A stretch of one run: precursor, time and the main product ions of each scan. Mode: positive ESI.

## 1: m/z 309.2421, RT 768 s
s (>25%):
123.0940 56.9340 109.1271 81.0490
m (5-25%):
207.1271 82.9901 95.0960 178.9750 145.0370 221.1600 202.0561 175.0580 84.9750 213.0300

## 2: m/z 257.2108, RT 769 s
s (>25%):
108.1270 136.0280 56.9401 81.0270 201.2140 109.1291 95.1180 54.9941 173.2230 239.0790 121.0390 197.1180 159.0080 198.9931

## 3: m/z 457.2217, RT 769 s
s (>25%):
119.0721 224.9971 239.0760 299.1260 166.9710 149.0011 120.0841 221.1140
m (5-25%):
295.1150 132.9850 91.0191 368.9630 227.0310 72.9760

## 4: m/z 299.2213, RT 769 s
s (>25%):
281.0261 83.0200
m (5-25%):
95.0480 57.0281 85.0151 54.9131 165.0081 133.1460 81.0511 109.0611 121.0370 123.0750 253.2130 135.0951

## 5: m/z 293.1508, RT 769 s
s (>25%):
221.1380 161.0701 203.1090
m (5-25%):
56.9491 164.9951 122.9281 175.1010 123.9420 179.1391 277.1200
w (<5%):
101.0280 197.9801 136.9810 238.2050

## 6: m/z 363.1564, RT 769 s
s (>25%):
202.1310 363.1511 123.1320 143.1680 148.9500 102.1200 81.0970 57.0560 285.1981 184.0401
m (5-25%):
144.9901 84.0700 216.0220 284.1980

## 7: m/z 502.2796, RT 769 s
s (>25%):
88.0930
m (5-25%):
119.0540
w (<5%):
135.1001 415.2890 133.0621 281.0980 485.2140

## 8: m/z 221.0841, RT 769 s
s (>25%):
148.9561
m (5-25%):
73.0350 91.0350 93.0410 75.0301 205.1020 177.0350 105.0380 95.0720 81.0790 167.0430 109.1431 121.0701 56.9280

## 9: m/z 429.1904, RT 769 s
s (>25%):
133.1071 119.0930 359.0080 98.9900
m (5-25%):
203.1261 204.1540 90.9920 149.0190 73.0161 208.9150 341.1040 166.9440 135.0810
w (<5%):
205.0690

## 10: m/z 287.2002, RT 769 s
s (>25%):
99.0611 269.1750 68.9721 227.1290 57.0031 213.0100
m (5-25%):
171.1150 161.8860 125.0690 111.0821 175.0710 185.0530 241.2290 135.1230

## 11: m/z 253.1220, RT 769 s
s (>25%):
235.1021 56.9540 197.0400 81.0260 98.8941 69.0611 95.0950 141.0731 109.0731 179.0360 123.0741 83.0191 97.0240 54.9180

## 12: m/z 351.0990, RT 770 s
s (>25%):
133.0870 219.0920 101.1040 123.1070 202.0840 102.0980 171.0511 193.2300 142.9840 135.0880
m (5-25%):
177.1950 228.0170 81.0031 184.0291

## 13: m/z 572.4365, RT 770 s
s (>25%):
383.3040 133.0310
m (5-25%):
89.0230 109.1081 177.0431 70.9840 155.0080 173.0730 123.1481 119.1310 371.3061 555.5190
w (<5%):
73.0320 471.1341

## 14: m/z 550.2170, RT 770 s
s (>25%):
241.0181 240.0271 372.0301 221.0500 226.0370 238.9130 227.1280 222.0280 224.9411 242.1490 239.2490 297.1120 228.0680 149.0250

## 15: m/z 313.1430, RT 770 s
s (>25%):
149.0081 187.1010 139.0681 92.0571 203.0511 226.0921 54.9531 80.9941 227.1270 151.0040 93.0301 109.0310 121.0950 57.0051

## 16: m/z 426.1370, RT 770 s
s (>25%):
228.9530 270.9910
m (5-25%):
101.1411 385.1270 201.9471 348.8770 133.0960 58.9540 100.0571 284.2870 326.2361 230.8270 329.9350 209.0611

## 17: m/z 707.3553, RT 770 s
s (>25%):
438.2760 437.1790
m (5-25%):
636.8490 438.7820 553.6641 572.7170 273.2800
w (<5%):
110.9681 689.3860 538.8690 450.7631 480.7650 562.9490 662.2281

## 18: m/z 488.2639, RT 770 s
s (>25%):
119.1000 74.0990 120.0220
m (5-25%):
135.0650 418.9481 471.1220 75.0430 136.0160 133.1190 102.1341 429.3621 193.1991 453.3191 149.0990

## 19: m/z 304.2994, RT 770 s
s (>25%):
164.0230 121.0500 213.1920 287.1990 90.9930
m (5-25%):
259.1590 135.0610 111.1451 107.0600 68.9870 212.1640 81.0471 92.0810 109.0430

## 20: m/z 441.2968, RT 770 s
s (>25%):
119.0620 99.0701
m (5-25%):
352.0920
w (<5%):
123.0280 133.0491 135.0680 184.0930 181.0471 423.3850 121.0150 227.0270

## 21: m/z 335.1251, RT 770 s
s (>25%):
136.0000 295.2040 124.1120
m (5-25%):
123.1200 121.0530 56.9690 242.0480 294.8110 89.1140 80.9570 308.1471 294.0251 276.0800 137.0150

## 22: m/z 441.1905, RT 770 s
s (>25%):
119.1131 99.0090
m (5-25%):
351.9680 352.3291 135.0350
w (<5%):
123.0871 126.9880 181.0941 133.1441 231.0580 423.0970 68.9740 109.1320 183.9840

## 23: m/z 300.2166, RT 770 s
s (>25%):
86.0611 123.1121 57.0310 282.1840 143.1030 202.0910 102.1190
m (5-25%):
84.9940 95.1180 104.1340 216.1651 159.0101 81.0110 265.1510

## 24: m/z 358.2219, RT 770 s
s (>25%):
98.9830
m (5-25%):
191.0741 269.0760 84.9710 54.9731
w (<5%):
225.1201 299.2510 161.0190 57.0271 135.0271

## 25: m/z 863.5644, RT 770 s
s (>25%):
437.1990 449.2330
m (5-25%):
134.1130 315.1790 265.0490
w (<5%):
526.1611 365.1390 399.0130 639.2330 254.9490 803.4800 305.3010 596.1810 393.1601

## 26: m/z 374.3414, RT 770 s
s (>25%):
201.9261 123.0790 356.2590 143.0670 279.2290 213.2211 194.1020 216.1200 357.9340 284.6910 285.2510 86.0990 81.0960 250.2231

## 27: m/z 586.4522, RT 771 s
s (>25%):
452.2510
m (5-25%):
451.1800 133.0981 89.0291 371.2731 119.0520 87.0770 177.1590 283.1790 423.2941 239.1440 184.0810 422.3590 123.0490

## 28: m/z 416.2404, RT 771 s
s (>25%):
119.0400 120.0680
m (5-25%):
121.1271 135.0290
w (<5%):
136.0530 133.0720

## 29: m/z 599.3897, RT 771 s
s (>25%):
298.2050 216.1921 184.0921 123.1540 385.1750 499.3900 437.0920 168.1471 101.9420 329.1820 124.1031
m (5-25%):
581.2820 84.0520 483.2101

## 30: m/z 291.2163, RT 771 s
s (>25%):
121.0011 197.0491
m (5-25%):
56.9850 105.0260 273.1291 109.0070 164.8730 123.0321 175.0740 82.9941 213.0970 231.1620 135.1450 245.2130

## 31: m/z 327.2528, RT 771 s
s (>25%):
98.9950 233.0540 152.9870
m (5-25%):
250.9290 174.9380 229.1330 95.0960 151.9151 215.1241 309.3210 66.9920 171.0871 85.0130 56.9691

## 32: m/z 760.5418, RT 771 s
s (>25%):
299.0070 358.8621 184.0330 360.9680 86.9931 300.9910 355.2440 359.9130
m (5-25%):
300.0251 167.1040 429.1190 148.9831 345.0280 504.2340

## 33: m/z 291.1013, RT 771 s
s (>25%):
120.9840 122.1241 198.0360 105.0201 81.0211 232.1661 256.2621 274.2450 123.1501 56.9311 148.9871
m (5-25%):
109.0560 107.0600 190.1540

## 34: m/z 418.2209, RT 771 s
s (>25%):
120.1500 119.0551
m (5-25%):
121.0790 142.1180 135.0090 191.0491 133.0860 209.1510 136.0800
w (<5%):
88.0580 358.1511 123.1470 322.7581 171.0731

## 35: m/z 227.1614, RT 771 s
s (>25%):
54.9650 83.0721
m (5-25%):
73.0311 95.1040 109.0940 56.9961 69.0200 209.1210 123.1180 121.1120
w (<5%):
81.0330 107.0500 84.9560 171.0680

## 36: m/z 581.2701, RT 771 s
s (>25%):
119.0480 135.0240
m (5-25%):
268.0811 133.0940 430.1600 129.0370 134.0211 118.1230 581.2640 120.0850 284.0330 564.1810 104.9510 106.0370

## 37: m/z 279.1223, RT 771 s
s (>25%):
148.9521
m (5-25%):
57.0261
w (<5%):
133.0300 81.0840 87.0910 223.1090 167.0640 69.0191 109.0950

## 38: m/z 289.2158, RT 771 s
s (>25%):
121.0710 119.0920 271.3010 85.0140 229.1350 98.9540 243.2460 215.0591 56.9851 95.1210 187.0971 253.1890 135.1040 109.0310

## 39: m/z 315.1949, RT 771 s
s (>25%):
90.9800 187.0190 203.0741 139.1750 149.0290 92.0321 121.0421 56.9510 150.9780 81.0001 54.9400 149.8840 71.0281 185.1350

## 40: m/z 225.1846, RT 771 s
s (>25%):
54.9991 105.0080 81.0431
m (5-25%):
57.0390 78.9970 146.9930 95.0450 109.0600 68.9570 123.0751 197.1151 207.0830 151.0470 83.1160

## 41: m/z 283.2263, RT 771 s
s (>25%):
142.0110
m (5-25%):
54.9320
w (<5%):
56.9181 119.1310 68.9781 265.0261

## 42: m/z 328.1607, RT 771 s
s (>25%):
239.0531 221.0630 224.9870
m (5-25%):
98.9881 57.0330 310.2500 233.9681 226.9801 251.9830 275.2001 73.0310 90.9620 80.9880 137.0540

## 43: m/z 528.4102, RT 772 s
s (>25%):
89.0531 387.2391 114.0260 331.1460 133.0791 119.1381 102.0890 85.0871 511.4580 327.1931 177.0080 371.1280
m (5-25%):
202.0301 475.3551

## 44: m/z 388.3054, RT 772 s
s (>25%):
332.1370 129.0231
m (5-25%):
331.1620 111.0900 175.0050 85.0240 101.0231 147.1040 176.0491 276.0900 83.0890 71.0411 202.0571 275.0171

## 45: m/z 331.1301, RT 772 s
s (>25%):
174.9790 99.0031
m (5-25%):
83.0780 108.1380 275.1300 70.9611 56.9301 271.0430 230.9880 227.0471 228.8450 101.1230 176.9671 91.0220

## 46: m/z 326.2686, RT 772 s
s (>25%):
59.0070 183.1650 56.9720 121.1380 85.0050 221.1121 100.0871 207.0830 88.0170 238.0600 71.0740 210.0570
m (5-25%):
280.2580 308.9810

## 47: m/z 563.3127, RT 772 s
s (>25%):
293.1300 119.0001
m (5-25%):
135.0551 545.3330 122.9390
w (<5%):
133.0950 472.1530 99.0520 164.8771 425.1371 503.0840 528.4880 517.3530 359.0871

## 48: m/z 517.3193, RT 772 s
s (>25%):
102.1181 119.0321
m (5-25%):
202.0941 225.0200 123.1360 120.0070 239.0350 220.9550 284.7721 84.9930 216.1381 499.3181 445.9000 450.7001

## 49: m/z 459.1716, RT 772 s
s (>25%):
119.0431
m (5-25%):
135.0910 239.0480 300.1360 225.0220 149.0840 240.0771 226.0600 167.0170 246.1060 216.1100 120.0511
w (<5%):
150.0010 72.9960

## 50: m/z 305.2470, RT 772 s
s (>25%):
91.0970 212.2301 111.0861 58.0410 68.9731
m (5-25%):
112.9700 99.0880 81.0020 287.0490 215.0961 122.0421 84.9820
w (<5%):
70.9920 57.0060

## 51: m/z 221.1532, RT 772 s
s (>25%):
91.0480 73.0451 73.9790 92.0400 180.2130
m (5-25%):
165.9510 162.1150 194.1241 138.0860 204.0940 58.0120 137.0360 176.1801 96.0070

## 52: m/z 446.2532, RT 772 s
s (>25%):
149.0320 361.0041 133.0961 119.0410
m (5-25%):
71.0951 85.0650 56.9691 135.9971 99.0261 167.0331 358.9700 73.0490 359.9410 120.1300

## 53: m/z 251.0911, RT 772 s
s (>25%):
58.9851 148.9830 98.9661
m (5-25%):
56.9460 133.0760 95.0171 233.1160 191.1100 209.1810 120.0820 195.1880 107.1010 109.1120 135.1040

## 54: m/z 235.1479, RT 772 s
s (>25%):
57.0140 179.0320 91.0250 105.0571
m (5-25%):
157.0580 123.0660 193.0941 119.0190 95.0360 217.1340
w (<5%):
133.0990 109.1190 101.0970 121.1341

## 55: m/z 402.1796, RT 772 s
s (>25%):
99.0530 226.0190 296.0760 225.0000 240.0710 239.0700 222.0850 300.1260 221.1010 99.9810 167.0140 171.1620 148.9970 295.0910

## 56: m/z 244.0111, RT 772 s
s (>25%):
83.0930 54.9250 159.9510 73.0020
m (5-25%):
226.1660 216.0410 84.9500 188.0990 111.9900 131.9701 102.0521 157.9710 56.9630 214.0280

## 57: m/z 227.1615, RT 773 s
s (>25%):
54.9300 95.0660 83.0390 109.0590 80.9871 87.9710 55.9310 84.1080 56.9850 59.9190
m (5-25%):
69.0491 66.9960 72.9630 210.0860

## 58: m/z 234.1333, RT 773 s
s (>25%):
217.0830 173.0500 155.0621 111.0280
m (5-25%):
44.9390 54.9870 83.0540 101.0820 128.9820 57.0230 199.0770 147.0470 85.0311 88.9691

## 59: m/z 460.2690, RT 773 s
s (>25%):
119.1171
m (5-25%):
135.0640 148.9670 300.0580 239.1201 225.1700 225.8920 123.0420 299.0311 240.0090 360.0780 167.0300 167.9500 133.1500

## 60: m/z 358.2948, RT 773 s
s (>25%):
99.0031
m (5-25%):
269.2010 191.0571 85.0140 54.9771 225.1360
w (<5%):
160.9960 56.9450 299.2371 81.1090 135.0940 277.1980

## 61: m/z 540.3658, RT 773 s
s (>25%):
184.0611 104.0910 522.4110 207.0690 261.0791
m (5-25%):
361.0220 155.0110 189.1241 101.0480 361.3960 89.0170 197.2100 469.2490 305.0550

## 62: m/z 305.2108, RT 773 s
s (>25%):
164.0291 287.2170 90.9330 213.2660 245.1070 135.1140 91.9930 120.9970 68.9800 123.0980 226.9951 84.9830 80.9420 57.9981

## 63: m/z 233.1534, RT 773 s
s (>25%):
57.0030 176.9921 121.1410 107.0311 69.0530 95.0991 159.1100 187.0130 214.9750 163.1081 134.9870 175.1140 145.1400 149.0750

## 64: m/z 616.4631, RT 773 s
s (>25%):
88.9590 133.0470 71.0330 88.0730 229.2001 116.9871 176.8770
m (5-25%):
119.1050 383.1360 516.0901 598.2720 448.2470 457.1300 72.9991

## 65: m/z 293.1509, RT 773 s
s (>25%):
225.0461
m (5-25%):
91.1151 73.0120 133.1270 226.9600 57.0241 277.1551 221.1021 95.1080 137.0860
w (<5%):
123.0970 222.1201 85.0321 81.0331

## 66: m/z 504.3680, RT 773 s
s (>25%):
118.9961 290.3451 174.0830 87.9940 123.0820 90.1030 121.0640 416.3161
m (5-25%):
133.0501 142.0610 251.0721 86.0020 298.9310 135.1720

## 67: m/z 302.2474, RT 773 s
s (>25%):
99.0100 102.0841
m (5-25%):
213.0610 123.1090 162.9821 105.0520 56.9530 202.0681 54.8990 141.0470 284.0641 109.1220 68.9971 85.0251

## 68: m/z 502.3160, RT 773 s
s (>25%):
88.1160 121.0510 299.0460 119.1250 148.9790
m (5-25%):
123.1470 485.3110 409.1230 89.0421 165.0061 166.9540 281.2590 415.0681 120.0420

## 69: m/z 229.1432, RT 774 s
s (>25%):
100.1320 108.0820
m (5-25%):
69.0800 57.0170 54.9810 150.8981 88.0320 95.0230 83.0350 105.0410 109.0570 114.1070 173.0351 97.0710

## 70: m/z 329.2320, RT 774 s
s (>25%):
98.9401
m (5-25%):
240.0390 174.9821 97.0191 110.9750 311.2390 163.0050 129.0331 187.1040 95.0380 109.1261 123.0340 227.2310 209.0820

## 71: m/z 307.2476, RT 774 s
s (>25%):
121.0350 58.9491 289.1410 213.1710 162.9790
m (5-25%):
56.9601 149.0880 99.0791 233.0580 243.2400 123.1380 96.9900 109.0860 81.0570

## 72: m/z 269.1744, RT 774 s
s (>25%):
98.9941 54.9291
m (5-25%):
69.0260 57.0111 109.1180 94.9900 123.1320 80.9960 83.0200 85.0941 97.1170 137.1151 149.0780 121.0920

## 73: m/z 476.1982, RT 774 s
s (>25%):
202.0081 123.0690 102.0830 227.0110 334.7430 284.8390 372.0301 384.9500 223.0220 412.2750 222.1621 242.0970 149.0170 298.0660

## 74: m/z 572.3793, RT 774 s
s (>25%):
383.2510 89.0550
m (5-25%):
133.0181 155.0580 109.0410 85.0700 383.7780 555.5190 71.0280 119.1320 526.7941 176.9850
w (<5%):
173.0200 554.6080

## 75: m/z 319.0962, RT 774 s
s (>25%):
99.0150 148.9520 121.0770 301.0970 241.0611
m (5-25%):
225.1170 109.0340 95.0570 105.0970 145.0341 259.0920 273.1740 106.9480 162.9120

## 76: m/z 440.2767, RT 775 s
s (>25%):
184.0450 118.9960 133.0710 88.9590 120.1360
m (5-25%):
423.2661 422.1130 70.9841 177.1320 123.0930 56.9980 142.0071 422.4630 226.2191

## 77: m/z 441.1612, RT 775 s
s (>25%):
119.0421 99.0810
m (5-25%):
352.1870 351.8650 184.0330 133.0401 123.0840
w (<5%):
193.1120 181.0790 104.0590 102.0600 120.1320 109.0331 199.0140

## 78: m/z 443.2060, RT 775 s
s (>25%):
119.0851 239.1230 221.1140
m (5-25%):
166.9140 299.0100 148.9090 355.1270 133.1301 73.0520 91.1060 203.0800
w (<5%):
281.0430 120.1131 201.1831

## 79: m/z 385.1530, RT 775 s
s (>25%):
331.1230
m (5-25%):
175.0201 275.0981 231.0831 83.0031 227.0630
w (<5%):
101.0330 241.0500 225.0960 70.9700 56.9711 149.0270 223.0950 301.0270

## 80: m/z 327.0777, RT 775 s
s (>25%):
239.0000 221.1400 224.9581
m (5-25%):
98.9520 311.1420 95.1340 310.3011 226.9700 72.9880 293.3200 56.8940 97.0930 142.9821 234.0220

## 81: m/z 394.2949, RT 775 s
s (>25%):
394.2981 85.0031
m (5-25%):
60.0260 135.9800 376.1281 121.0791 149.1480 122.9770 81.1030 191.2150 95.1070
w (<5%):
215.0581 109.0900 334.1571

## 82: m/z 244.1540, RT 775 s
s (>25%):
83.0351 54.9810 159.9450
m (5-25%):
72.9671 226.1230 215.8550 187.9860 85.0030 129.8990 216.1731 111.9871 132.0050 170.0240 57.0210

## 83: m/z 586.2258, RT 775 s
s (>25%):
452.2340 451.1201
m (5-25%):
133.1330 88.9050 422.0851
w (<5%):
371.2440 176.9980 86.9581 283.2210 179.0360 423.0740 386.1790 119.1020 84.9950

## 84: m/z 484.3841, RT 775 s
s (>25%):
133.1010 89.0640 202.0400 123.1420 184.1090 285.2230 216.0511 102.0830 412.6500 335.7150 392.2931 284.2080 335.1180 431.2190

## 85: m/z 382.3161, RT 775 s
s (>25%):
173.0940 100.9581 322.1600 57.0080 69.0341 97.0660 364.1400 302.0511 175.0090 85.0110 217.1131 365.0490 164.0100 336.1941

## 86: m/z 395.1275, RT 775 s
s (>25%):
121.0520 89.0800 133.1770 101.0660 121.9861 301.9320 71.0401
m (5-25%):
84.8800 301.0061 378.3730 56.9571 302.2530 142.1090 225.9970

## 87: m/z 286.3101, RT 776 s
s (>25%):
201.0101 268.2461 135.0520
m (5-25%):
56.9450 251.1540 85.0230 95.0600 69.0310 109.0991 80.9930 70.9520 83.0640 123.0980 244.1950

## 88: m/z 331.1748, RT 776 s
s (>25%):
99.0150 175.0180 108.0520
m (5-25%):
271.1020 275.1040 83.0370 57.0170 229.0831 90.9770 313.0260 81.0401 100.9740 176.8961 116.9921

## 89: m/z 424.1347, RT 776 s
s (>25%):
98.9930
m (5-25%):
123.0101 407.4230 202.1280 83.0660 59.0061 56.9200 406.1610 284.9420 283.1161 101.0840 371.3591
w (<5%):
300.7171 195.0900

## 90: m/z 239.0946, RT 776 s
s (>25%):
222.0990 57.0130 158.0701 72.9740
m (5-25%):
184.1560 91.1081 109.0090 83.0310 105.0820 54.9611 81.0510 90.0591 155.8551 165.8280

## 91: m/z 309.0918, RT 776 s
s (>25%):
59.0300 123.0370 84.9491 221.1560 114.9590 56.9300
m (5-25%):
175.1070 193.0461 207.0641 253.1600 165.1290 95.0890 291.2751 179.0180

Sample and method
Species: Homo sapiens
MS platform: Orbitrap Eclipse
Preparation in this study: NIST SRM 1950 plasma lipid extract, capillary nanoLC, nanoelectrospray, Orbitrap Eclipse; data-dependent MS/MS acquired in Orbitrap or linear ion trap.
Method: MS/MS in quadrupole linear ion trap
Material: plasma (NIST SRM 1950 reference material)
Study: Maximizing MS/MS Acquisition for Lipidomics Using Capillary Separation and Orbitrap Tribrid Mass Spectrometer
